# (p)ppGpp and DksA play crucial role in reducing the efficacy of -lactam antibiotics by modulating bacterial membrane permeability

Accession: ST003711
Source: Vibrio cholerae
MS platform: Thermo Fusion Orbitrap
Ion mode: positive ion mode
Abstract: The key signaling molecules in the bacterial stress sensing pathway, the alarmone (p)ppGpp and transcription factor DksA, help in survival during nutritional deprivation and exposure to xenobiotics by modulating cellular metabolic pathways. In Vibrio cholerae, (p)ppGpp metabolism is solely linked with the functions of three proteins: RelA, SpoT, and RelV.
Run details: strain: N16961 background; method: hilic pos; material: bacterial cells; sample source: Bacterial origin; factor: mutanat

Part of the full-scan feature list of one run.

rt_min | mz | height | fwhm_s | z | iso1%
15.85 | 448.1167 | 4.3e3 | 39 | - | -
15.88 | 172.8514 | 5.4e3 | 122 | - | -
15.91 | 89.0598 | 9.4e3 | 248 | - | -
15.91 | 334.7903 | 5.1e3 | 97 | - | -
15.94 | 468.5818 | 4.8e3 | 28 | - | -
15.94 | 351.3299 | 4.3e3 | 50 | - | -
15.97 | 278.9518 | 1.2e4 | 507 | - | -
15.97 | 141.0911 | 5.3e3 | 23 | - | -
15.97 | 378.6810 | 4.3e3 | 66 | - | -
15.97 | 144.1020 | 4.2e3 | 14 | - | -
16.03 | 235.1904 | 4.7e3 | 25 | - | -
16.03 | 486.5532 | 4.4e3 | 37 | - | -
16.03 | 658.5418 | 4.3e3 | 67 | - | -
16.03 | 360.7171 | 4.3e3 | 69 | - | -
16.06 | 584.6092 | 4.9e3 | 35 | - | -
16.09 | 350.7643 | 9.3e3 | 48 | - | -
16.09 | 562.6274 | 4.2e3 | 51 | - | -
16.12 | 195.1228 | 9.1e3 | 30 | - | -
16.12 | 286.7765 | 4.6e3 | 97 | - | -
16.14 | 274.8264 | 5.3e3 | 18 | - | -
16.20 | 109.1013 | 4.6e3 | 50 | - | -
16.20 | 160.0455 | 4.4e3 | 74 | - | -
16.20 | 188.1281 | 4.3e3 | 34 | - | -
16.23 | 160.9014 | 4.5e4 | 12 | - | -
16.23 | 284.7796 | 4.4e3 | 32 | - | -
16.26 | 263.2493 | 9.0e3 | 28 | - | -
16.26 | 355.0117 | 4.1e3 | 34 | - | -
16.29 | 247.2268 | 2.1e4 | 755 | - | -
16.29 | 114.0663 | 5.1e3 | 170 | - | -
16.29 | 253.2162 | 5.0e3 | 35 | - | -
16.29 | 284.8053 | 4.9e3 | 41 | - | -
16.29 | 282.8397 | 4.5e3 | 55 | - | -
16.29 | 167.0485 | 4.3e3 | 19 | - | -
16.32 | 336.7879 | 4.3e3 | 18 | - | -
16.32 | 98.9190 | 4.2e3 | 106 | - | -
16.35 | 611.1848 | 5.0e3 | 18 | - | -
16.38 | 99.1170 | 8.7e3 | 78 | - | -
16.38 | 170.1176 | 4.2e3 | 39 | - | -
16.38 | 434.7467 | 4.2e3 | 73 | - | -
16.41 | 278.9556 | 8.0e3 | 92 | - | -
16.44 | 160.9014 | 4.5e4 | 41 | - | -
16.44 | 229.1435 | 4.3e3 | 28 | - | -
16.47 | 203.0855 | 1.1e4 | 250 | - | -
16.47 | 221.1384 | 5.5e3 | 66 | - | -
16.50 | 171.1016 | 4.2e3 | 71 | - | -
16.53 | 234.1337 | 8.0e3 | 168 | - | -
16.53 | 302.7457 | 4.5e3 | 18 | - | -
16.56 | 158.0125 | 4.6e4 | 397 | - | -
16.56 | 79.0214 | 2.3e4 | 163 | - | -
16.59 | 320.8400 | 4.5e3 | 28 | - | -
16.62 | 248.2302 | 4.7e3 | 28 | - | -
16.62 | 153.0911 | 4.2e3 | 128 | - | -
16.65 | 610.6332 | 5.1e3 | 71 | - | -
16.68 | 290.2771 | 7.9e3 | 30 | - | -
16.68 | 408.6262 | 4.8e3 | 119 | - | -
16.71 | 466.1488 | 6.4e3 | 67 | - | -
16.71 | 368.8621 | 6.0e3 | 58 | - | -
16.71 | 626.6070 | 5.0e3 | 19 | - | -
16.74 | 195.1227 | 8.1e3 | 19 | - | -
16.74 | 536.6034 | 4.5e3 | 28 | - | -
16.74 | 351.3300 | 4.3e3 | 78 | - | -
16.79 | 256.1908 | 5.2e3 | 34 | - | -
16.79 | 137.0459 | 4.4e3 | 44 | - | -
16.82 | 144.0656 | 4.9e3 | 82 | - | -
16.82 | 183.1380 | 4.4e3 | 34 | - | -
16.82 | 167.1431 | 4.2e3 | 44 | - | -
16.85 | 109.0761 | 1.1e4 | 381 | - | -
16.85 | 421.3222 | 5.7e3 | 122 | - | -
16.85 | 127.1118 | 5.4e3 | 76 | - | -
16.88 | 269.2476 | 5.2e3 | 163 | - | -
16.88 | 406.7437 | 4.8e3 | 34 | - | -
16.88 | 253.1799 | 4.2e3 | 67 | - | -
16.91 | 111.1169 | 1.5e4 | 271 | - | -
16.91 | 195.1227 | 8.1e3 | 12 | - | -
16.91 | 468.5819 | 5.7e3 | 64 | - | -
16.94 | 202.0560 | 5.1e3 | 225 | - | -
16.97 | 209.1536 | 6.0e3 | 172 | - | -
16.97 | 270.8850 | 5.2e3 | 120 | - | -
16.97 | 112.0758 | 5.1e3 | 197 | - | -
17.00 | 99.0806 | 7.7e3 | 310 | - | -
17.00 | 141.0911 | 5.1e3 | 172 | - | -
17.03 | 139.0754 | 1.0e4 | 200 | - | -
17.03 | 266.8392 | 4.4e3 | 46 | - | -
17.06 | 164.1363 | 8.0e3 | 64 | - | -
17.06 | 169.0374 | 4.8e3 | 53 | - | -
17.06 | 253.2163 | 4.5e3 | 58 | - | -
17.06 | 248.1857 | 4.3e3 | 23 | - | -
17.09 | 584.6093 | 4.3e3 | 48 | - | -
17.12 | 195.1227 | 7.9e3 | 46 | - | -
17.12 | 118.0686 | 6.0e3 | 241 | - | -
17.12 | 84.0445 | 4.9e3 | 25 | - | -
17.15 | 155.1431 | 5.3e3 | 227 | - | -
17.21 | 388.7202 | 4.3e3 | 51 | - | -
17.24 | 158.0125 | 4.8e4 | 136 | - | -
17.24 | 150.0267 | 5.9e3 | 101 | - | -
17.24 | 485.0735 | 5.7e3 | 89 | - | -
17.24 | 87.0442 | 5.6e3 | 76 | - | -
17.27 | 73.0649 | 8.2e3 | 138 | - | -
17.27 | 283.2632 | 5.8e3 | 23 | - | -
17.27 | 386.6939 | 5.6e3 | 151 | - | -
17.30 | 127.0754 | 4.9e3 | 237 | - | -
17.30 | 340.2596 | 4.6e3 | 105 | - | -
17.33 | 143.1067 | 9.8e3 | 165 | - | -
17.33 | 116.9860 | 5.7e3 | 186 | - | -
17.36 | 466.1488 | 7.0e3 | 82 | - | -
17.36 | 126.0550 | 4.5e3 | 167 | - | -
17.36 | 106.0863 | 4.3e3 | 19 | - | -
17.38 | 447.1166 | 2.2e4 | 221 | - | -
17.38 | 160.0455 | 4.2e3 | 60 | - | -
17.44 | 94.9297 | 3.9e4 | 99 | - | -
17.44 | 297.1688 | 2.7e4 | 76 | - | -
17.44 | 288.7820 | 5.1e3 | 16 | - | -
17.44 | 460.6265 | 4.4e3 | 27 | - | -
17.47 | 124.0394 | 2.8e4 | 516 | - | -
17.47 | 259.2129 | 1.7e4 | 97 | - | -
17.47 | 123.1169 | 4.2e3 | 82 | - | -
17.50 | 152.1282 | 8.8e3 | 97 | - | -
17.53 | 133.0860 | 7.9e3 | 154 | - | -
17.53 | 415.2117 | 6.2e3 | 50 | - | -
17.53 | 173.1172 | 4.9e3 | 67 | - | -
17.53 | 320.2796 | 4.2e3 | 14 | - | -
17.53 | 143.0816 | 4.1e3 | 83 | - | -
17.56 | 156.0768 | 9.6e3 | 271 | - | -
17.56 | 284.7795 | 4.2e3 | 35 | - | -
17.59 | 420.3191 | 3.3e4 | 708 | - | -
17.59 | 429.0891 | 8.1e3 | 28 | - | -
17.59 | 484.0763 | 5.5e3 | 85 | - | -
17.62 | 79.0214 | 3.0e4 | 152 | - | -
17.62 | 218.0336 | 1.3e4 | 227 | - | -
17.62 | 227.2006 | 6.4e3 | 158 | - | -
17.62 | 294.7899 | 5.1e3 | 18 | - | -
17.62 | 392.9065 | 4.6e3 | 50 | - | -
17.62 | 187.1329 | 4.2e3 | 76 | - | -
17.65 | 446.1196 | 3.0e4 | 229 | - | -
17.65 | 221.1384 | 5.1e3 | 35 | - | -
17.68 | 274.2459 | 6.0e3 | 41 | - | -
17.68 | 298.1722 | 4.2e3 | 50 | - | -
17.74 | 195.1227 | 7.4e3 | 14 | - | -
17.74 | 376.7880 | 5.1e3 | 89 | - | -
17.77 | 134.0812 | 6.5e3 | 37 | - | -
17.77 | 176.0918 | 4.7e3 | 122 | - | -
17.80 | 306.2721 | 4.3e3 | 190 | - | -
17.83 | 310.8202 | 4.3e3 | 82 | - | -
17.83 | 406.7436 | 4.2e3 | 14 | - | -
17.86 | 467.1407 | 5.4e3 | 179 | - | -
17.86 | 122.0601 | 4.2e3 | 19 | - | -
17.89 | 318.8428 | 7.8e3 | 12 | - | -
17.89 | 125.0962 | 7.2e3 | 23 | - | -
17.89 | 146.0812 | 7.0e3 | 39 | - | -
17.89 | 219.1744 | 6.7e3 | 57 | - | -
17.89 | 448.1168 | 6.3e3 | 90 | - | -
17.89 | 538.1628 | 4.9e3 | 67 | - | -
17.89 | 472.5764 | 4.9e3 | 14 | - | -
17.89 | 320.2797 | 4.9e3 | 21 | - | -
17.89 | 158.0965 | 4.7e3 | 113 | - | -
17.89 | 368.7224 | 4.2e3 | 34 | - | -
17.92 | 171.1380 | 1.2e4 | 183 | - | -
17.92 | 219.0176 | 1.0e4 | 200 | - | -
17.92 | 180.9785 | 5.5e3 | 23 | - | -
17.92 | 84.0445 | 5.0e3 | 115 | - | -
17.92 | 302.7458 | 4.5e3 | 67 | - | -
17.95 | 199.1693 | 5.3e4 | 299 | - | -
17.95 | 195.1227 | 6.8e3 | 9 | - | -
17.95 | 347.3157 | 4.6e3 | 14 | - | -
17.98 | 175.1328 | 7.8e3 | 16 | - | -
17.98 | 596.7034 | 4.3e3 | 12 | - | -
17.98 | 282.8396 | 4.3e3 | 25 | - | -
17.98 | 366.7308 | 4.2e3 | 108 | - | -
18.00 | 546.6534 | 4.7e3 | 168 | - | -
18.00 | 183.1380 | 4.5e3 | 76 | - | -
18.00 | 115.0885 | 4.5e3 | 55 | - | -
18.03 | 71.0857 | 1.6e4 | 351 | - | -
18.03 | 140.1152 | 1.0e4 | 186 | - | -
18.03 | 109.1013 | 5.0e3 | 128 | - | -
18.06 | 98.9755 | 1.3e4 | 408 | - | -
18.06 | 288.2250 | 1.1e4 | 268 | - | -
18.06 | 104.0707 | 7.9e3 | 186 | - | -
18.06 | 306.2639 | 5.2e3 | 113 | - | -
18.06 | 217.0496 | 4.5e3 | 30 | - | -
18.09 | 137.1326 | 2.6e4 | 234 | - | -
18.09 | 215.1642 | 7.5e3 | 126 | - | -
18.09 | 185.1173 | 5.5e3 | 214 | - | -
18.09 | 253.2163 | 5.4e3 | 89 | - | -
18.09 | 334.7903 | 5.1e3 | 41 | - | -
18.12 | 94.9297 | 4.2e4 | 14 | - | -
18.12 | 217.2162 | 7.1e3 | 94 | - | -
18.12 | 195.1226 | 6.4e3 | 7 | - | -
18.12 | 256.1908 | 5.0e3 | 106 | - | -
18.15 | 305.2516 | 1.5e4 | 308 | - | -
18.15 | 176.0230 | 1.0e4 | 340 | - | -
18.15 | 211.1693 | 4.8e3 | 135 | - | -
18.18 | 469.2772 | 7.0e3 | 177 | - | -
18.18 | 360.7171 | 4.2e3 | 62 | - | -
18.21 | 263.2493 | 8.4e3 | 58 | - | -
18.21 | 175.1329 | 7.3e3 | 39 | - | -
18.24 | 287.2217 | 5.7e4 | 338 | - | -
18.24 | 371.1014 | 1.2e4 | 167 | - | -
18.24 | 207.1744 | 7.6e3 | 94 | - | -
18.27 | 466.1397 | 2.3e4 | 195 | - | -
18.27 | 113.0710 | 5.3e3 | 338 | - | -
